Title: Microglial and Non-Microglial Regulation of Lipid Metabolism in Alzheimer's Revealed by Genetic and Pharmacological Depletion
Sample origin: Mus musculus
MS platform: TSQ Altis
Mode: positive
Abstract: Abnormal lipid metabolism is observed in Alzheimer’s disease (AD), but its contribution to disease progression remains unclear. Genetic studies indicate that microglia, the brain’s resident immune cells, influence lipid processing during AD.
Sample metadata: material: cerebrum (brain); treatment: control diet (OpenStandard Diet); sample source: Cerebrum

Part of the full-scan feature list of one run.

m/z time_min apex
563.8 0.07 4.2e4
583.7 0.09 2.7e4
488.8 0.11 4.4e4
408.4 0.12 8.5e4
466.4 0.12 7.2e4
452.7 0.12 2.8e4
356.9 0.13 2.1e5
408.1 0.13 1.2e5
560.0 0.13 7.7e4
549.4 0.13 5.5e4
538.4 0.13 4.9e4
586.9 0.13 3.6e4
446.4 0.13 3.4e4
356.0 0.15 5.3e4
485.8 0.15 3.9e4
418.6 0.15 2.7e4
573.4 0.16 5.4e4
584.5 0.16 5.1e4
378.3 0.19 5.4e4
572.0 0.20 3.3e4
580.6 0.20 3.0e4
462.5 0.20 2.5e4
392.4 0.21 7.0e4
399.0 0.21 6.3e4
425.7 0.23 6.2e4
298.3 0.23 5.0e4
248.1 0.23 4.8e4
454.6 0.23 4.2e4
426.6 0.23 4.1e4
324.4 0.24 2.9e4
527.9 0.24 1.4e4
